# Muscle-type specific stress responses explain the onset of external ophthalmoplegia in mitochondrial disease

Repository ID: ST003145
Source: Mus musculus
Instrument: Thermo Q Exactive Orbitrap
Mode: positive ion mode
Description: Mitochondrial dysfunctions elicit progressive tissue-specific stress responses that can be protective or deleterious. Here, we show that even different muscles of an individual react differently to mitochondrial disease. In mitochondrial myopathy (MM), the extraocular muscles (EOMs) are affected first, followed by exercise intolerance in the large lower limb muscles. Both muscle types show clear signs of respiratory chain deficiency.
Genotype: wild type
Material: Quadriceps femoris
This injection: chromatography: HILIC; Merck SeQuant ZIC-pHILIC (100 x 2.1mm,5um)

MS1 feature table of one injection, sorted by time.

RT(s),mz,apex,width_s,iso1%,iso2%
590,184.073,2.1e6,9,-,-
590,128.026,1.8e6,5,-,-
590,614.934,1.3e6,6,-,-
590,64.526,6.7e5,8,-,-
590,58.065,6.3e5,8,-,-
590,164.977,6.2e5,8,-,-
590,739.948,5.3e5,5,-,-
590,332.982,4.6e5,7,-,-
590,98.984,3.3e5,9,-,-
590,180.087,2.1e5,6,-,-
590,59.073,1.6e5,7,-,-
591,701.992,1.4e6,8,47,43
591,104.107,1.2e6,8,-,-
591,620.967,8.0e5,7,-,-
591,366.144,3.8e5,6,-,-
591,71.073,3.1e5,7,-,-
591,84.064,2.1e5,13,-,-
591,207.968,1.6e5,6,-,-
592,126.014,9.2e5,8,-,-
592,583.011,4.5e5,7,-,-
592,727.044,4.4e5,6,-,-
592,195.123,2.7e5,20,-,-
593,295.026,1.0e6,10,-,-
593,251.023,8.7e5,8,-,-
593,791.047,6.9e5,8,-,-
593,562.082,6.2e5,9,-,-
593,59.890,5.9e5,10,-,-
593,430.193,5.8e5,5,-,-
593,664.537,5.2e5,5,-,-
593,136.022,3.3e5,21,-,-
593,59.890,2.9e5,9,-,-
595,132.035,2.5e6,3,-,-
595,789.051,1.7e6,8,-,-
595,643.107,1.5e6,8,-,-
595,145.044,1.3e6,12,-,-
595,389.179,1.2e6,5,-,-
595,768.120,1.1e6,6,-,-
595,726.542,1.0e6,5,-,-
595,707.565,9.7e5,5,-,-
595,646.057,9.2e5,5,-,-
595,55.673,7.2e5,8,-,-
595,126.031,6.6e5,5,-,-
595,437.067,6.2e5,8,-,-
595,69.563,3.0e5,6,-,-
596,126.016,2.2e6,9,-,-
596,751.094,2.0e6,7,-,-
596,126.059,1.3e6,14,-,-
596,716.078,6.8e5,5,-,-
596,169.044,5.6e5,8,-,-
597,582.551,5.5e5,6,-,-
598,127.019,2.2e6,15,-,-
598,57.045,1.7e6,6,-,-
598,61.040,1.3e6,14,-,-
598,252.035,1.1e6,8,-,-
600,125.984,1.3e6,12,-,-
600,634.131,9.0e5,8,-,-
602,465.099,2.2e6,8,-,-
602,382.106,2.0e6,13,-,-
603,57.018,4.7e5,5,-,-
604,763.203,1.3e6,12,-,-
605,515.171,1.1e6,8,-,-
605,115.050,1.0e6,14,-,-
605,116.071,6.7e5,9,-,-
606,769.259,2.5e6,9,-,-
606,394.216,1.0e6,6,-,-
606,57.691,7.3e5,6,-,-
606,91.687,5.8e5,22,-,-
609,245.136,1.5e6,6,-,-
610,57.045,2.4e6,12,-,-
611,278.146,2.5e6,6,-,-
611,132.101,2.0e6,17,-,-
611,432.171,1.6e6,12,-,-
611,301.102,1.5e6,5,-,-
611,458.017,7.9e5,8,-,-
612,115.050,8.7e5,9,-,-
612,230.096,7.4e5,10,-,-
613,132.098,1.9e6,21,-,-
613,564.175,1.3e6,5,-,-
613,333.003,1.1e6,5,-,-
614,433.105,2.6e6,7,-,-
614,207.988,2.4e6,7,-,-
614,110.027,2.2e6,8,-,-
614,477.116,1.7e6,6,-,-
614,129.066,1.5e6,8,-,-
616,229.022,1.1e6,6,-,-
616,386.000,6.7e5,7,-,-
617,179.048,2.3e6,9,-,-
617,615.174,2.0e6,5,-,-
617,101.071,1.5e6,10,-,-
617,171.076,9.4e5,9,-,-
617,348.070,8.7e5,13,-,-
617,390.036,7.7e5,5,-,-
617,509.017,7.2e5,5,-,-
617,291.064,7.1e5,3,-,-
617,76.021,3.6e5,6,-,-
618,132.102,1.3e6,16,-,-
618,148.074,1.0e6,6,-,-
618,233.059,9.8e5,8,-,-
618,87.055,8.0e5,24,-,-
618,69.045,4.5e5,9,-,-
619,176.875,2.4e6,9,-,-
619,131.916,1.7e6,6,-,-
619,162.113,1.3e6,12,-,-
619,102.128,9.5e5,13,-,-
619,326.108,9.3e5,7,-,-
619,171.017,9.1e5,7,-,-
619,190.119,7.4e5,8,-,-
619,96.928,6.1e5,10,-,-
620,208.972,8.4e5,6,-,-
620,178.873,6.3e5,6,-,-
621,377.098,1.7e6,7,-,-
621,250.051,1.5e6,8,-,-
621,59.061,1.2e6,21,-,-
622,88.076,1.1e6,15,-,-
622,203.223,9.9e5,14,-,-
622,242.133,9.5e5,9,-,-
622,258.110,6.5e5,10,-,-
622,120.066,6.2e5,20,-,-
622,159.157,4.6e5,8,-,-
622,319.119,4.3e5,21,-,-
624,303.026,2.5e6,7,-,-
624,132.037,2.1e6,7,-,-
624,288.075,6.4e5,8,-,-
624,97.040,4.1e5,20,-,-
625,222.029,1.4e6,7,-,-
625,171.096,6.2e5,8,-,-
625,58.065,5.5e5,8,-,-
625,266.067,5.1e5,15,-,-
625,572.154,5.1e5,8,-,-
626,223.972,5.3e5,5,-,-
627,438.202,2.3e6,21,-,-
627,309.060,2.2e6,12,-,-
627,358.183,1.4e6,14,-,-
627,227.136,1.3e6,10,-,-
627,56.778,1.3e6,6,-,-
627,534.197,1.1e6,14,-,-
627,227.087,8.6e5,10,-,-
627,94.052,2.4e5,14,-,-
628,122.071,1.3e6,10,-,-
628,102.055,1.3e6,10,-,-
628,249.095,1.1e6,15,-,-
628,81.045,8.5e5,23,-,-
628,192.077,8.0e5,10,-,-
628,138.066,6.8e5,10,-,-
628,146.071,5.7e5,10,-,-
628,166.098,4.2e5,14,-,-
628,124.087,3.7e5,27,-,-
629,180.077,2.0e6,14,-,-
629,497.210,2.0e6,8,-,-
629,82.052,1.9e6,17,-,-
629,679.326,1.6e6,6,-,-
629,61.040,1.3e6,55,-,-
629,152.082,1.2e6,10,-,-
629,72.044,1.2e6,5,-,-
629,226.841,5.1e5,13,-,-
629,72.081,4.8e5,51,-,-
629,352.128,4.8e5,10,-,-
629,100.076,4.1e5,8,-,-
631,442.170,8.6e5,7,-,-
631,226.748,6.6e5,10,-,-
631,114.562,6.6e5,13,-,-
631,272.100,5.8e5,12,-,-
631,157.074,5.6e5,23,-,-
632,95.060,9.7e5,12,-,-
632,227.478,7.2e5,14,-,-
632,136.087,3.7e5,7,-,-
632,55.018,3.6e5,5,-,-
633,72.044,9.1e5,6,-,-
633,121.068,4.8e5,7,-,-
633,227.387,4.8e5,9,-,-
634,86.060,4.8e5,12,-,-
634,87.044,3.2e5,8,-,-
635,193.144,3.9e5,13,-,-
635,112.087,2.2e5,19,-,-
635,93.045,2.0e5,5,-,-
636,171.096,5.6e5,23,-,-
636,327.166,3.4e5,10,-,-
636,119.090,3.0e5,29,-,-
636,482.197,2.7e5,6,-,-
636,130.159,2.6e5,6,-,-
638,242.077,1.7e6,8,-,-
638,362.086,7.9e5,15,-,-
638,302.135,2.9e5,8,-,-
638,183.086,1.6e5,7,-,-
638,131.118,1.4e5,27,-,-
639,60.045,1.8e6,12,-,-
639,59.061,1.3e6,10,-,-
639,176.055,1.2e6,7,-,-
639,162.076,1.2e6,9,-,-
639,144.066,2.4e5,17,-,-
639,102.066,1.8e5,9,-,-
639,345.140,1.7e5,8,-,-
639,179.049,1.6e5,12,-,-
639,151.097,1.5e5,23,-,-
640,273.119,6.6e5,12,-,-
640,211.119,5.2e5,10,-,-
640,249.108,3.8e5,9,-,-
640,272.171,3.7e5,9,-,-
640,132.037,3.3e5,19,-,-
640,227.208,3.1e5,6,-,-
